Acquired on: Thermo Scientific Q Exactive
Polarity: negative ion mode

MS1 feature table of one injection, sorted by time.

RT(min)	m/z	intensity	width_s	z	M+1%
1.06	179.038	4.0e5	9	-	-
1.08	130.040	1.1e5	5	-	-
1.11	116.035	1.1e5	36	-	-
1.11	115.041	3.8e4	15	-	-
1.15	97.041	5.3e4	18	-	-
1.19	179.038	3.6e5	73	-	-
1.19	114.936	6.3e4	7	-	-
1.21	136.016	6.5e4	6	-	-
1.24	130.135	7.3e4	4	-	-
1.24	95.011	5.1e4	4	-	-
1.24	121.073	4.8e4	7	-	-
1.26	151.061	1.5e5	47	-	-
1.27	136.016	5.9e4	4	-	-
1.35	114.936	6.2e4	21	-	-
1.36	130.134	7.9e4	16	-	-
1.40	136.017	5.4e4	66	-	-
1.43	130.040	5.1e4	11	-	-
1.49	145.051	5.7e4	13	-	-
1.53	120.987	5.0e4	4	-	-
1.53	94.951	4.6e4	8	-	-
1.59	120.987	5.5e4	14	-	-
1.65	206.942	3.9e4	90	-	-
1.66	145.051	5.2e4	14	-	-
1.67	120.987	5.2e4	12	-	-
1.67	130.040	4.7e4	4	-	-
1.67	121.072	4.5e4	11	-	-
1.71	91.030	3.9e4	3	-	-
1.72	272.883	4.4e4	75	-	-
1.73	118.918	4.1e4	43	-	-
1.74	235.954	2.7e5	90	-	-
1.76	91.030	4.2e4	3	-	-
1.79	145.051	4.3e4	8	-	-
1.84	91.030	3.7e4	7	-	-
1.88	489.278	4.1e5	8	1	29
1.88	94.951	5.4e4	18	-	-
1.88	120.987	4.4e4	5	-	-
1.88	145.051	4.0e4	10	-	-
1.89	433.141	8.0e4	8	1	27
1.89	239.997	4.4e4	13	-	-
1.94	473.283	1.6e5	9	1	32
1.94	217.976	7.2e4	8	-	-
1.94	332.174	7.1e4	10	2	35
1.94	98.956	4.0e4	11	-	-
1.95	218.979	1.2e5	8	-	-
1.95	327.180	8.1e4	10	-	-
1.95	200.986	5.4e4	9	-	-
1.95	417.211	5.1e4	8	-	-
1.95	91.030	3.8e4	8	-	-
1.98	187.007	1.1e5	9	-	-
1.99	158.987	4.6e4	9	-	-
2.00	95.011	4.6e4	9	-	-
2.01	283.111	1.6e5	8	1	14
2.02	230.997	4.1e4	11	-	-
2.02	229.959	4.0e4	10	-	-
2.03	117.004	4.0e4	21	-	-
2.04	188.002	3.7e4	8	-	-
2.05	230.013	5.0e4	10	-	-
2.07	243.992	9.3e4	15	-	-
2.07	145.051	3.6e4	7	-	-
2.08	94.951	5.4e4	15	-	-
2.08	239.013	5.1e4	8	-	-
2.08	119.976	4.1e4	67	-	-
2.09	217.018	5.2e4	8	-	-
2.12	95.010	6.0e4	37	-	-
2.14	239.129	4.9e4	9	-	-
2.17	126.953	1.7e5	8	-	-
2.17	497.167	1.7e5	5	1	23
2.17	255.088	7.4e4	5	2	27
2.17	207.012	5.3e4	8	-	-
2.18	249.078	8.3e4	5	2	19
2.19	241.072	1.4e5	5	2	21
2.20	82.954	1.2e5	9	-	-
2.20	94.951	5.4e4	8	-	-
2.21	84.951	4.5e4	8	-	-
2.21	313.239	4.4e4	6	-	-
2.21	203.002	3.7e4	20	-	-
2.24	160.914	3.7e4	6	-	-
2.27	367.358	6.3e4	10	-	-
2.28	339.327	6.2e4	8	-	-
2.28	337.311	3.6e4	7	-	-
2.29	200.986	7.7e4	19	-	-
2.29	329.249	6.5e4	5	-	-
2.30	150.056	1.1e5	13	-	-
2.30	284.115	7.9e4	6	-	-
2.30	297.280	7.1e4	7	-	-
2.30	309.280	6.5e4	6	-	-
2.30	307.264	3.8e4	6	-	-
2.31	284.422	8.5e4	5	-	-
2.31	124.984	4.1e4	14	-	-
2.32	257.238	2.0e5	5	-	-
2.32	168.067	1.2e5	6	-	-
2.32	305.249	6.2e4	6	-	-
2.32	136.892	6.2e4	34	-	-
2.32	343.899	4.2e4	22	-	-
2.33	343.285	2.7e5	5	1	20
2.33	255.362	2.7e5	3	1	18
2.33	567.536	1.2e5	4	1	40
2.33	267.233	8.6e4	6	-	-
2.33	143.991	8.2e4	56	-	-
2.33	243.899	7.0e4	12	-	-
2.33	145.050	4.6e4	25	-	-
2.34	539.504	1.5e5	4	1	39
2.34	379.252	1.1e5	5	-	-
2.34	357.938	6.7e4	12	-	-
2.34	329.270	6.1e4	5	-	-
2.34	120.987	4.9e4	15	-	-
2.34	221.987	3.9e4	6	-	-
2.34	417.905	3.8e4	11	-	-
2.34	365.267	3.7e4	4	-	-
2.35	773.589	2.2e5	6	1	57
2.35	339.927	1.4e5	11	-	-
2.35	915.599	1.3e5	7	1	61
2.35	177.997	1.1e5	6	-	-
2.35	287.612	1.1e5	5	-	-
2.35	301.238	6.4e4	6	-	-
2.35	277.217	6.0e4	5	-	-
2.35	338.931	4.5e4	6	-	-
2.35	451.151	4.4e4	7	-	-
2.35	250.003	4.0e4	6	-	-
2.36	283.113	4.3e5	6	-	-
2.36	283.418	3.6e5	4	-	-
2.36	447.134	2.4e5	5	1	22
2.36	351.221	1.2e5	5	-	-
2.36	511.473	1.2e5	5	1	36
2.36	288.619	1.1e5	5	-	-
2.36	371.066	6.0e4	8	-	-
2.36	95.010	5.5e4	16	-	-
2.36	975.620	5.0e4	8	1	77
2.36	248.093	4.8e4	5	-	-
2.36	865.599	4.6e4	7	1	50
2.36	427.306	4.6e4	4	-	-
2.36	769.557	4.4e4	6	1	56
2.36	337.236	4.2e4	4	-	-
2.37	107.050	8.4e4	6	-	-
2.37	138.056	8.4e4	11	-	-
2.37	156.998	5.7e4	13	-	-
2.37	239.202	4.2e4	11	-	-
2.38	182.046	1.9e5	8	-	-
2.38	679.317	5.1e4	7	-	-
2.38	171.012	3.8e4	9	-	-
2.39	529.462	1.5e5	8	1	38
2.39	771.573	1.0e5	8	1	78
2.39	805.578	8.9e4	7	1	51
2.39	271.228	4.9e4	7	-	-
2.39	473.400	4.6e4	6	-	-
2.39	132.057	4.3e4	4	-	-
2.39	823.739	3.8e4	5	-	-
2.40	301.217	2.7e5	8	1	19
2.40	163.040	1.4e5	7	-	-
2.40	599.489	1.3e5	7	1	36
2.40	214.109	1.2e5	5	-	-
2.40	275.046	1.2e5	5	-	-
2.40	297.047	1.1e5	14	-	-
2.40	697.292	9.8e4	7	-	-
2.40	220.147	9.7e4	10	-	-
2.40	107.036	8.7e4	5	-	-
2.40	277.181	8.2e4	5	-	-
2.40	91.030	7.1e4	3	-	-
2.40	254.031	6.4e4	4	-	-
2.40	94.951	5.8e4	14	-	-
2.40	126.936	5.2e4	6	-	-
2.40	134.036	4.7e4	4	-	-
2.40	124.052	4.5e4	8	-	-
2.40	278.001	4.4e4	23	-	-
2.40	249.150	4.1e4	7	-	-
2.40	421.876	4.0e4	13	-	-
2.41	585.329	2.9e5	7	1	38
2.41	154.015	2.5e5	9	-	-
2.41	251.013	1.4e5	5	-	-
2.41	615.448	1.4e5	7	1	38
2.41	298.247	7.9e4	5	-	-
2.41	698.285	5.6e4	7	1	39
2.41	601.432	5.4e4	5	-	-
2.41	585.431	5.1e4	5	-	-
2.41	313.239	5.1e4	5	-	-
2.41	225.186	4.8e4	8	-	-
2.41	171.056	4.7e4	6	-	-
2.42	255.362	2.2e5	2	-	-
2.42	587.417	7.6e4	7	1	37
2.42	127.003	4.8e4	3	-	-
2.42	145.051	4.1e4	9	-	-
2.43	293.176	2.6e5	5	1	19
2.43	149.024	1.6e5	9	-	-
2.44	655.422	2.9e5	13	1	46
2.44	701.558	7.9e4	8	1	42
2.44	295.228	6.0e4	7	-	-
2.44	715.443	5.0e4	8	1	41
2.45	233.155	3.7e5	11	1	14
2.45	200.174	9.1e4	7	-	-
2.45	444.250	7.5e4	9	-	-
2.45	253.124	6.8e4	5	-	-
2.45	683.584	6.6e4	10	-	-
2.46	165.041	3.8e5	10	-	-
2.46	305.024	8.0e4	7	-	-
2.46	296.617	5.8e4	6	-	-
2.46	255.067	3.8e4	5	-	-
2.48	95.010	5.0e4	8	-	-
2.49	101.981	4.7e4	30	-	-
2.50	269.212	4.0e5	6	1	18
2.50	113.024	2.3e5	6	-	-
2.50	265.181	1.0e5	6	-	-
2.50	120.045	7.4e4	6	-	-
2.50	396.349	5.3e4	8	-	-
2.50	390.240	5.0e4	6	-	-
2.50	200.035	4.3e4	3	-	-
2.50	94.951	4.1e4	5	-	-
2.50	182.989	3.6e4	49	-	-
2.51	188.952	2.0e5	5	-	-
2.51	221.082	1.8e5	6	-	-
2.51	190.949	1.7e5	3	-	-
2.51	365.118	6.8e4	4	-	-
2.51	99.926	6.3e4	15	-	-
2.51	401.088	5.5e4	3	-	-
2.51	248.093	5.3e4	3	-	-
2.51	87.003	4.1e4	35	-	-
2.51	167.037	4.0e4	16	-	-
2.51	255.197	3.9e4	4	-	-
2.51	367.213	3.8e5	6	1	26
2.51	299.259	1.9e5	6	1	20
2.51	164.035	1.9e5	4	-	-
2.51	149.009	1.6e5	10	-	-
2.51	539.252	1.5e5	7	-	-
2.51	91.022	1.2e5	5	-	-
2.51	343.171	9.4e4	7	-	-
2.51	383.208	8.3e4	3	-	-
2.51	213.015	7.5e4	5	-	-
2.51	242.176	7.2e4	5	-	-
2.51	299.026	7.1e4	2	-	-
2.51	225.062	6.6e4	6	-	-
2.51	166.040	6.3e4	8	-	-
2.51	119.976	6.1e4	18	-	-
2.51	479.338	5.5e4	3	-	-
2.51	121.072	4.2e4	12	-	-
2.52	215.119	1.7e5	5	-	-
2.52	96.960	1.5e5	7	-	-
2.52	221.155	9.5e4	9	-	-
2.52	199.098	9.2e4	6	-	-
2.52	585.510	9.2e4	5	-	-
2.52	210.932	9.0e4	3	-	-
2.52	147.012	8.9e4	5	-	-
2.52	279.164	7.9e4	3	-	-
2.53	311.296	4.3e5	7	1	21
2.53	179.035	2.9e5	5	-	-
2.53	473.384	2.9e5	9	-	-
2.53	436.245	2.7e5	5	-	-
2.53	457.226	2.6e5	8	-	-
2.53	792.575	2.0e5	4	1	52
2.53	208.935	1.8e5	16	-	-
2.53	613.541	1.8e5	3	1	60
2.53	211.134	1.7e5	5	-	-
2.53	498.274	1.6e5	5	-	-
2.53	374.476	1.4e5	4	-	-
2.53	395.244	1.3e5	6	-	-
2.53	373.045	1.3e5	6	-	-
2.53	517.202	1.3e5	2	-	-
2.53	99.009	1.1e5	5	-	-
2.53	768.530	7.5e4	2	-	-
2.53	471.255	7.5e4	2	-	-
2.53	529.447	7.3e4	3	-	-
2.53	515.204	7.0e4	3	-	-
2.53	218.896	7.0e4	8	-	-
2.53	374.014	6.8e4	9	-	-
2.54	298.943	3.0e5	3	-	-
2.54	431.337	2.9e5	8	-	-
2.54	501.416	2.3e5	8	-	-
2.54	314.078	1.5e5	5	-	-
2.54	465.258	1.1e5	5	-	-
2.54	255.104	1.0e5	3	-	-
2.54	747.599	8.8e4	3	-	-
2.55	467.244	3.5e5	5	1	42
2.55	80.940	2.4e5	4	-	-
2.55	78.941	2.2e5	4	-	-
2.55	669.163	1.6e5	3	-	-
2.55	84.009	1.2e5	11	-	-
2.55	434.555	5.6e4	3	-	-
2.56	404.302	3.6e5	5	-	-
2.56	182.825	3.2e5	5	-	-
2.56	400.306	2.9e5	7	-	-
2.56	255.362	2.8e5	5	-	-
2.56	389.201	2.2e5	6	-	-
2.56	715.609	2.0e5	5	1	64
2.56	415.306	1.7e5	4	-	-
2.56	184.823	1.6e5	4	-	-
2.56	126.953	1.4e5	4	-	-
2.56	764.544	1.3e5	3	-	-
2.56	467.256	1.1e5	3	-	-
2.56	100.856	6.6e4	7	-	-
2.56	104.458	4.6e4	6	-	-
2.57	436.272	3.8e5	6	-	-
2.57	100.737	3.0e5	7	-	-
2.57	180.827	1.9e5	4	-	-
2.57	421.309	1.8e5	6	-	-
2.57	224.028	1.6e5	4	-	-
2.57	133.992	1.5e5	7	-	-
2.57	474.388	1.2e5	6	-	-
2.57	115.004	1.2e5	4	-	-
2.57	253.145	1.1e5	8	-	-
2.57	90.028	1.1e5	4	-	-
2.57	433.975	9.2e4	4	-	-
2.57	100.869	6.9e4	7	-	-
2.57	448.328	6.9e4	6	-	-
2.57	225.025	6.3e4	11	-	-
2.57	299.026	4.0e4	3	-	-
2.57	112.971	3.8e4	8	-	-
2.58	163.896	3.9e5	5	-	-
2.58	372.275	3.4e5	7	-	-
2.58	283.111	3.0e5	6	1	15
2.58	373.260	2.9e5	7	-	-
2.58	240.059	2.0e5	7	-	-
2.58	293.179	1.8e5	12	-	-
2.58	496.239	1.4e5	6	-	-
2.58	97.450	1.3e5	7	-	-
2.58	722.599	1.3e5	4	-	-
2.58	524.269	6.3e4	6	-	-
2.58	791.552	5.6e4	9	-	-
2.58	292.138	4.9e4	6	-	-
2.58	77.934	3.9e4	6	-	-
2.59	401.291	4.1e5	7	1	12
2.59	165.894	3.8e5	7	-	-
2.59	694.567	3.6e5	4	-	-
2.59	214.108	3.5e5	2	-	-
2.59	687.578	3.4e5	4	1	34
2.59	269.249	2.3e5	10	-	-
2.59	659.546	2.2e5	3	1	51
2.59	271.228	2.1e5	5	-	-
2.59	361.064	1.7e5	7	-	-
2.59	443.223	1.6e5	7	-	-
2.59	110.958	1.6e5	10	-	-
2.59	137.987	1.4e5	8	-	-
2.59	140.986	7.0e4	7	-	-
2.59	94.083	6.4e4	4	-	-
2.59	159.103	5.5e4	20	-	-
2.60	666.536	3.2e5	6	-	-
2.60	418.602	3.0e5	6	-	-
2.60	333.091	2.5e5	5	-	-
2.60	487.400	1.4e5	10	-	-
2.60	237.150	1.1e5	7	-	-
2.60	719.568	6.6e4	4	-	-
2.60	672.139	4.9e4	3	-	-
2.61	283.418	1.6e5	6	-	-
2.61	451.306	1.5e5	3	-	-
2.61	377.274	1.2e5	5	-	-
2.61	407.256	1.1e5	6	-	-
2.61	156.103	1.1e5	3	-	-
2.61	119.947	9.8e4	4	-	-
2.61	168.981	5.2e4	8	-	-
2.61	393.527	4.4e4	4	-	-
2.61	279.163	4.2e4	3	-	-
2.62	214.108	2.9e5	5	-	-
2.62	255.365	2.3e5	6	-	-
2.62	80.940	1.6e5	8	-	-
2.62	78.941	1.5e5	8	-	-
2.62	451.206	1.4e5	6	-	-
2.62	142.020	1.3e5	11	-	-
2.62	122.025	1.1e5	3	-	-
2.62	223.134	6.2e4	10	-	-
2.62	232.979	5.4e4	17	-	-
2.63	298.943	3.6e5	3	-	-
2.63	432.304	3.6e5	6	-	-
2.63	297.244	3.4e5	7	1	31
2.63	376.271	2.9e5	8	-	-
2.63	436.273	2.1e5	4	-	-
2.63	283.192	1.1e5	4	-	-
2.63	453.204	1.1e5	4	-	-
2.63	449.173	1.0e5	5	-	-
2.63	149.009	9.5e4	3	-	-
2.63	361.041	8.4e4	4	-	-
2.63	130.051	3.7e4	6	-	-
2.64	377.281	1.9e5	7	-	-
2.64	192.049	1.7e5	5	-	-
2.64	191.108	1.1e5	14	-	-
2.64	512.267	1.1e5	4	-	-
2.64	489.171	1.0e5	6	-	-
2.64	185.118	1.0e5	3	-	-
2.64	763.521	8.0e4	5	-	-
2.64	361.481	7.0e4	5	-	-
2.65	511.220	2.1e5	11	-	-
2.65	371.281	1.4e5	6	-	-
2.65	326.188	1.2e5	6	-	-
2.65	279.124	9.1e4	4	-	-
2.65	251.013	9.1e4	3	-	-
2.65	510.224	8.7e4	5	-	-
2.65	347.244	8.6e4	4	-	-
2.65	125.036	7.8e4	52	-	-
2.65	227.104	7.4e4	2	-	-
2.65	212.129	7.2e4	4	-	-
2.65	156.998	7.1e4	9	-	-
2.65	215.015	6.7e4	10	-	-
2.66	163.076	4.2e5	5	-	-
2.66	470.243	2.7e5	9	-	-
2.66	333.229	1.7e5	5	-	-
2.66	461.348	1.5e5	5	-	-
2.66	132.045	1.1e5	5	-	-
2.66	183.005	1.1e5	55	-	-
2.66	309.174	1.0e5	14	-	-
2.66	266.151	6.3e4	11	-	-
2.66	421.227	2.5e5	12	1	28
2.66	403.270	1.8e5	5	-	-
2.66	132.082	1.4e5	6	-	-
2.66	100.934	1.1e5	10	-	-
